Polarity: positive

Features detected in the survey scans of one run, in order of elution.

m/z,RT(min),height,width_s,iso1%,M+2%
118.942,19.20,5.0e1,20,-,-
111.027,19.21,2.1e1,3,-,-
106.995,19.21,8.7e0,6,-,-
102.017,19.21,7.7e0,4,-,-
139.038,19.21,7.5e0,3,-,-
186.955,19.22,4.8e1,6,-,-
210.933,19.22,8.1e0,5,-,-
117.941,19.23,2.6e1,8,-,-
163.948,19.23,2.4e1,3,-,-
137.060,19.23,6.6e0,4,-,-
144.992,19.23,2.0e0,6,-,-
116.950,19.24,9.1e0,3,-,-
146.941,19.25,3.3e1,7,-,-
263.880,19.25,1.0e1,4,-,-
128.950,19.26,2.6e1,6,-,-
147.962,19.26,6.1e0,3,-,-
346.823,19.26,3.0e0,3,-,-
101.048,19.28,7.0e0,6,-,-
136.941,19.28,4.1e0,6,-,-
119.939,19.28,4.1e0,3,-,-
115.944,19.28,3.1e0,7,-,-
160.972,19.29,4.1e0,4,-,-
153.963,19.30,5.1e0,4,-,-
211.924,19.30,4.1e0,8,-,-
249.066,19.31,4.8e0,4,-,-
108.958,19.32,3.0e0,4,-,-
201.021,19.33,5.4e0,7,-,-
137.058,19.34,4.1e0,4,-,-
186.964,19.35,5.0e1,4,-,-
157.036,19.35,8.3e0,3,-,-
117.936,19.37,2.8e1,3,-,-
128.972,19.37,1.1e1,3,-,-
101.060,19.37,3.0e0,3,-,-
501.688,19.38,3.0e0,4,-,-
139.968,19.40,2.0e1,5,-,-
179.096,19.40,7.1e0,3,-,-
157.956,19.40,3.0e0,7,-,-
100.926,19.41,5.1e0,5,-,-
537.694,19.41,4.1e0,5,-,-
186.959,19.41,4.4e1,4,-,-
128.959,19.41,2.9e1,5,-,-
119.065,19.44,8.1e0,4,-,-
287.832,19.44,3.6e0,6,-,-
101.971,19.47,4.1e0,3,-,-
